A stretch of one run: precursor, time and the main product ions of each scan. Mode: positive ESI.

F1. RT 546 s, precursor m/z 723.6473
706.6299 13
705.6899 13
688.6276 24
663.4536 49
607.3908 15
604.5375 56
523.5279 27
424.3538 100
423.3510 68
59.0626 31

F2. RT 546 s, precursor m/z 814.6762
797.7145 16
763.5276 15
629.5498 100
551.4963 12
525.4800 23
524.4736 25
523.4600 17
522.4586 13
197.0802 53
184.0720 49

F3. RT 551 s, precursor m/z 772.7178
755.6523 100
754.7128 18
737.6414 71
631.5633 18
522.5244 6
520.5099 21
473.4007 31
399.3615 9
339.2902 29
184.0734 4

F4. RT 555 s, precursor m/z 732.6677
715.6066 6
714.7004 44
696.6873 3
591.5387 6
369.3521 5
348.3531 3
347.3510 8
346.3459 6
184.0724 100

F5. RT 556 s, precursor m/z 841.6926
841.6987 100
824.7375 6
823.7204 2
806.7341 2
578.5250 2
559.4710 2
552.5068 10
551.5037 6
550.4903 11
549.4883 6

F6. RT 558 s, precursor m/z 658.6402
658.6472 78
640.6292 100
369.3548 1
360.3529 15

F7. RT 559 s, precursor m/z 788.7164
771.6492 12
547.4731 97
545.4556 29
534.4874 59
532.4694 10
519.4382 34
517.4301 28
506.4538 91
491.4062 17
184.0722 100

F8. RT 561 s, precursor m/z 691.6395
673.6647 1
576.4983 1
413.2665 100
409.3835 5
305.2429 1
301.1415 31
285.2583 1
217.1955 1

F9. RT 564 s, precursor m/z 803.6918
803.6853 100
785.7491 5
743.6199 2
743.5806 1
535.4946 3
534.4838 2
521.4800 2
520.4642 1
413.2678 29
59.0635 5

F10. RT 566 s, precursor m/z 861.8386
861.8279 100
844.7097 10
604.5408 17
603.5361 9
576.5090 30
575.5049 17
562.4441 6
561.4632 9
548.4749 9
88.1127 7

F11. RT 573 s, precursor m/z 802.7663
802.7587 100
785.6750 3
784.7549 19
540.5368 5
538.5212 10
533.4572 4
531.4408 4
522.5259 14
520.5100 27
505.4229 5

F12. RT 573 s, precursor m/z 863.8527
863.8516 100
604.5365 76
603.5385 27
578.5205 10
577.5122 9
564.4685 25
563.4740 19
550.4892 13
197.0795 10
88.1130 15

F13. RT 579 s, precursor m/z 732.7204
732.7232 25
715.6135 3
714.7101 100
696.6938 9
374.3788 2
369.3522 10
348.3619 17
347.2557 3
346.3469 11
184.0729 44

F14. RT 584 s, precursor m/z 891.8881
891.8759 40
874.7133 43
622.4905 88
621.4858 36
620.4755 40
604.5377 47
603.5341 23
592.4994 35
546.4597 100
545.4566 67

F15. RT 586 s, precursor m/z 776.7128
776.7029 57
759.6871 8
759.6608 3
741.6750 100
547.4592 2
522.5219 2
507.4391 4
451.4147 11
365.3025 5
184.0739 3

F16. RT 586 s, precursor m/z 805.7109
787.7722 70
562.4907 16
548.4747 16
541.5380 46
540.5345 27
534.4588 34
533.4557 16
523.5276 100
522.5231 65
506.4286 16

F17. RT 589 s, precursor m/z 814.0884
809.6570 15
809.6449 17
796.6691 13
629.5783 13
629.5511 51
628.5362 15
547.4661 22
545.4528 66
233.1897 19
184.0724 100

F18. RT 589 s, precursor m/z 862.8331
845.7569 25
603.5334 100
589.4838 4
577.5187 63
575.5039 77
563.5156 10
563.4659 12
562.5175 5
549.4880 21
88.1136 59

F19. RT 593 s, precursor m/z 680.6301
680.6341 32
663.6122 3
663.4551 100
607.3931 27
551.3277 18
495.2684 14
439.2057 4
409.3842 12
327.3047 2
203.1789 2

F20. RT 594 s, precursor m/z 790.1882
649.5253 39
605.5438 45
549.4806 8
547.4655 19
545.4544 22
521.4549 100
519.4416 35
517.4261 6
491.4048 6
184.0770 14

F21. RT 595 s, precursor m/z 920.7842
920.7737 100
903.7699 15
621.5403 11
620.5307 6
619.5288 6
605.5485 18
604.5404 6
603.5320 13
575.4951 12
574.4904 11

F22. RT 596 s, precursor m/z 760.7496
742.7434 89
724.7311 8
376.3936 18
374.3795 10
184.0729 100

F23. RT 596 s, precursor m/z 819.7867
604.5374 33
576.5052 84
575.5026 47
574.4902 42
548.4739 100
547.4708 72
522.4587 62
521.4555 41
520.4436 68
519.4405 48

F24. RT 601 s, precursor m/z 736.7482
736.7504 100
718.7374 88
701.6893 2
701.5802 5
700.7393 3
396.4211 1
368.3873 6
350.3719 2
185.0784 2
184.0744 3

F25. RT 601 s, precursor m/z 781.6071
781.6061 100
552.5049 32
538.4905 54
536.4738 52
535.4697 27
524.4757 41
522.4570 35
510.4571 38
508.4455 55
507.4427 32

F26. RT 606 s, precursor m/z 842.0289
838.9992 31
838.9548 50
799.6827 35
613.6319 44
612.6109 27
587.5053 38
585.5771 47
573.4813 100
265.2690 45
264.2722 43

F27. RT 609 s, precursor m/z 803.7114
803.7068 100
785.7213 2
603.5312 5
577.5158 8
575.5010 9
549.4871 35
547.4742 8
523.4719 4
521.4572 18
495.4396 2

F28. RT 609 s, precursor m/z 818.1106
801.6733 7
577.5121 9
575.5045 11
573.4819 11
549.4874 100
547.4761 33
545.4619 11
535.4683 9
519.4407 19
495.4257 9

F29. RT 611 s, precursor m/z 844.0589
827.7002 8
603.5268 12
601.5290 11
577.5246 17
575.5001 100
573.4817 34
571.4758 7
547.4767 11
545.4521 25
521.4535 12

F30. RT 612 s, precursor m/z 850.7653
850.7650 100
605.5359 6
579.5141 11
578.5131 15
577.5075 13
576.4965 8
552.4962 7
551.4895 13
550.4816 13
549.4759 9

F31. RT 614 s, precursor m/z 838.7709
838.7628 100
578.5118 6
567.5122 6
566.5122 7
565.5079 10
552.4971 5
551.4874 5
539.4901 8
538.4782 12
537.4766 8

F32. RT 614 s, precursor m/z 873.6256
856.7445 66
604.5356 80
603.5336 55
602.5203 87
601.5172 63
576.5040 100
575.5007 80
574.4895 92
573.4858 74
550.4907 27

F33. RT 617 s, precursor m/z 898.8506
881.7552 63
629.5477 19
627.5309 59
603.5309 51
601.5151 57
599.4998 71
575.4999 100
573.4865 17
339.2883 23
289.2520 19

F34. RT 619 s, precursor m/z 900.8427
883.7672 62
631.5577 26
629.5425 41
628.5388 30
603.5303 29
601.5128 64
600.5071 45
577.5105 100
576.5065 99
575.5024 44

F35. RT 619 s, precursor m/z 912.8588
895.7731 67
894.8651 43
641.5494 39
627.5325 30
615.5340 44
613.5187 100
603.5328 31
601.5139 38
589.5175 30
575.5040 41

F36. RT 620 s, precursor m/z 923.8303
906.7602 32
654.5563 9
650.5239 30
649.5201 12
624.5065 29
623.5045 14
600.5087 11
578.5241 100
577.5192 67
311.2383 8

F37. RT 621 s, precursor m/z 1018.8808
1018.8796 100
1001.8741 3
1001.7062 36
958.7393 4
854.7216 5
677.4344 5
627.5286 3
550.4896 8
549.4872 6
88.1130 16

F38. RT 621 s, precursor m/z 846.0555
603.5292 13
601.5314 10
578.5121 6
577.5187 100
576.5069 7
575.5038 59
573.4858 35
549.4847 24
547.4744 49
339.2902 6

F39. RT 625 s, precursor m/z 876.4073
859.7667 12
605.5417 47
604.5380 70
603.5324 40
602.5229 21
579.5256 20
578.5223 32
577.5104 66
576.5067 100
575.5037 51

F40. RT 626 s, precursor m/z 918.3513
918.3503 100
614.8954 13
613.8904 94
612.8843 13

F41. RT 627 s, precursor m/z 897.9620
881.7679 30
629.5472 37
627.5273 27
625.5182 19
603.5314 14
599.5031 37
577.5225 28
575.4996 100
573.4949 14
551.5014 20

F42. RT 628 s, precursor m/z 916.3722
897.8804 6
634.6364 6
633.6374 20
632.6347 8
617.5422 6
616.5397 9
613.8925 32
612.8843 97
611.8794 100
610.8720 10

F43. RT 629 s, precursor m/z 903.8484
886.7883 48
630.5482 28
606.5455 41
605.5419 49
604.5340 100
603.5281 86
602.5229 41
580.5294 56
579.5258 77
578.5230 56

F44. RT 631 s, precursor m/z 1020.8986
1020.8933 100
1003.7424 9
1003.7037 5
985.8912 1
960.7792 1
629.5433 1
578.5140 1
577.4995 2
552.5015 1
88.1121 12

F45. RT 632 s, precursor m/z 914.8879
897.7902 30
641.5485 7
629.5500 27
617.5500 14
615.5335 100
603.5334 60
601.5179 9
591.5330 13
589.5181 31
577.5190 10

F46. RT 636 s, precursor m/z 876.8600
874.0046 3
859.7743 12
605.5486 22
603.5333 75
579.5311 3
577.5178 100
575.5037 19
551.5038 8
549.4890 5
265.2532 5

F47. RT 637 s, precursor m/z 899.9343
630.5576 12
629.5369 11
604.5377 12
603.5339 88
602.5356 15
601.5236 66
600.5041 15
577.5198 100
576.5074 34
575.5059 40

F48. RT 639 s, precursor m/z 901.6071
884.7781 28
630.5544 11
628.5383 26
627.5344 10
604.5353 45
603.5334 39
602.5219 78
601.5171 40
578.5203 100
577.5180 61

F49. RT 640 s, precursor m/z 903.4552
886.7933 20
630.5530 23
629.5499 16
606.5500 14
605.5507 10
604.5363 85
603.5323 100
602.5223 8
578.5217 25
577.5182 21

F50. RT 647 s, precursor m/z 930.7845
927.8744 6
913.8196 34
659.5966 6
633.5890 6
631.5630 100
629.5493 7
605.5366 7
603.5317 79
575.5031 5
265.2520 6

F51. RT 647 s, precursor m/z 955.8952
938.8231 75
656.5681 88
655.5633 44
632.5682 100
631.5646 56
630.5502 19
628.5377 27
604.5374 45
603.5320 26
578.5194 19

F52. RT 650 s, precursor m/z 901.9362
884.7821 6
630.5465 5
629.5480 7
628.5437 6
604.5367 27
603.5330 100
602.5206 44
601.5197 22
578.5223 22
577.5253 15

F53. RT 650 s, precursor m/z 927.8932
910.7895 37
909.7853 22
629.5527 36
628.5387 61
627.5316 24
605.5525 15
604.5391 100
603.5330 84
602.5217 9
339.2905 13

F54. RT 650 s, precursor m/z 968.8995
951.8392 80
933.8270 15
669.5821 100
655.5671 33
643.5659 16
641.5515 42
631.5663 47
617.5498 45
603.5344 23
591.5356 26

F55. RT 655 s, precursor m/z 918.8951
901.8235 12
645.5823 22
633.5816 15
631.5658 47
619.5651 100
617.5512 43
605.5499 42
603.5350 59
591.5345 53
577.5195 13

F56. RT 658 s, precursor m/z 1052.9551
1052.9550 100
88.1126 10

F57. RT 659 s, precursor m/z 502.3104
502.3150 100
485.3531 37
485.3204 4
359.2078 19
291.2274 7
165.0879 4
147.0910 3
133.0849 3
102.1305 3
88.1140 25

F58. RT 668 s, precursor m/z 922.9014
649.6030 73
648.5983 48
635.5881 57
634.5832 43
623.5893 100
622.5848 92
621.5754 88
620.5676 61
607.5546 52
606.5543 44

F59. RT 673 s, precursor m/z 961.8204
944.8732 28
688.6323 84
687.6292 52
662.6158 100
661.6127 72
660.6023 33
634.5861 27
606.5544 32
578.5223 78
577.5190 66

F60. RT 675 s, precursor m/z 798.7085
798.7066 80
781.6918 7
739.4742 4
657.6108 3
391.2876 5
369.3508 100
287.2776 3
257.2260 2
184.0714 5
175.1469 4

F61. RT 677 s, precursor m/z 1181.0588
907.7781 12
907.7468 5
881.7510 100
629.5579 5
627.5236 6
603.5331 52
601.5201 16
599.5001 21
575.5021 16
339.2845 5

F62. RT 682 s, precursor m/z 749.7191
732.6738 6
370.3558 100
369.3516 89
259.2425 1
243.2112 2
219.2096 1
175.1480 2
161.1319 3
147.1162 2
135.1170 2

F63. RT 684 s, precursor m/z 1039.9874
1022.9196 81
740.6632 63
739.6592 27
716.6629 100
715.6599 53
688.6322 61
687.6281 35
656.5693 41
655.5668 25
628.5396 35

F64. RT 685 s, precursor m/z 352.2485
352.2443 54
335.1935 2
310.1664 2
233.0327 1
149.0234 2
88.1137 2
74.0985 100

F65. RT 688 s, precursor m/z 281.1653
281.1651 21
207.0910 18
206.0881 7
205.0872 4
151.0287 100
150.0263 73
149.0226 52
123.0343 2
122.0313 3
121.0284 4

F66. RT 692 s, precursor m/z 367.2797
322.3141 3
280.0952 2
203.1795 1
89.1168 34
88.1138 100

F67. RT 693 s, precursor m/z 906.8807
889.8615 16
647.6314 10
635.6320 8
633.6127 84
607.5796 100
606.5479 35
605.5466 48
604.5356 17
579.5327 7
577.5179 17

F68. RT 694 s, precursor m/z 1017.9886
1000.9213 18
718.6696 93
717.6663 100
716.6624 46
715.6562 10
691.6451 10
606.5441 30
605.5419 52
604.5374 38
603.5318 12

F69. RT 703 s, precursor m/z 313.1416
296.2319 8
296.1985 10
269.0282 11
239.0794 5
239.0551 6
212.0933 6
205.0846 27
175.1557 4
149.0217 100
91.0564 76

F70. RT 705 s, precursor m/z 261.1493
244.1970 34
160.0025 87
158.9924 37
142.0323 69
141.0027 39
140.0017 34
98.9767 100

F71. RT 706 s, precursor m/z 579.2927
579.2913 18
301.1408 100

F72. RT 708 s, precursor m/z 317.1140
317.1128 100
300.1543 1
88.1170 1
88.1117 7

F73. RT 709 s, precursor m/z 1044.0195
1026.9478 19
744.6916 100
743.6891 53
718.6771 6
716.6617 37
715.6591 18
632.5668 31
631.5640 22
604.5363 44
603.5335 35

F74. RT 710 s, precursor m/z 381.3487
381.3517 20
311.2817 2
299.2726 2
280.1705 1
229.1946 2
203.1798 2
103.1317 43
102.1286 100
61.0856 2
60.0838 3

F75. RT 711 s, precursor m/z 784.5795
784.5798 100
766.6395 1
725.5123 2
184.0729 12

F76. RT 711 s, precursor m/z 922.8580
922.8553 82
651.5994 2
649.5898 52
623.5750 100
621.5590 7
577.5087 1
473.4348 2
369.3500 2
367.3364 3
201.1627 2

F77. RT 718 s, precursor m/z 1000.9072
1000.9054 100
701.6232 47
677.6149 5
675.6029 2
673.5901 7
649.5915 11
623.5750 7
621.5581 2
603.5306 1
369.3506 2

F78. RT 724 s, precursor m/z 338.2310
321.3067 15
321.2651 13
296.1958 20
279.1553 19
251.1441 11
205.0821 15
149.0234 36
60.0827 59
60.0663 15
59.0621 100

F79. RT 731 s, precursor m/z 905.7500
888.8093 5
632.5679 11
631.5652 7
623.4971 4
606.5500 100
605.5441 71
604.5352 46
603.5334 20
578.5256 12
577.5175 6

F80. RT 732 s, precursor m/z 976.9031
976.9039 100
703.6429 1
677.6229 46
651.6135 3
649.5904 95
623.5778 3
621.5595 7
369.3490 1
367.3339 2

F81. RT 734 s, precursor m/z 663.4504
663.4565 100
628.5493 1
607.3911 32
551.3203 21
495.2572 23
439.2086 8
383.1534 1
383.1279 2
339.2983 1
327.0804 1

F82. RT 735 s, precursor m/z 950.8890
950.8867 100
677.6251 4
651.6058 70
651.5318 1
649.5915 78
623.5754 17
621.5637 2
603.5350 3
501.4648 2
367.3344 3

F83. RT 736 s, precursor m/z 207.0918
165.9762 25
165.9606 100
165.1046 25
151.0332 27
148.1154 24
124.9396 36
123.0797 22
121.9720 22
105.0287 25
80.9502 49

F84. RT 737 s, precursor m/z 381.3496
381.3518 24
320.9462 2
311.2627 3
299.2775 5
187.1534 2
159.1214 2
135.1194 2
103.1312 45
102.1277 100
60.0836 4

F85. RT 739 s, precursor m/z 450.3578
433.1566 5
433.1449 7
408.2589 4
391.2855 15
365.0947 4
323.2083 5
301.1413 9
60.0834 17
60.0629 10
59.0630 100

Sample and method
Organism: Homo sapiens
Sample: strain: HuH-7_Lok; dose: 200 µM oleate for 24 h; treatment: BSA-oleate; genotype: PNPLA3 knockdown (shRNA); medium: delipidated serum DMEM; material: HuH-7_Lok liver cell line cells
Dataset: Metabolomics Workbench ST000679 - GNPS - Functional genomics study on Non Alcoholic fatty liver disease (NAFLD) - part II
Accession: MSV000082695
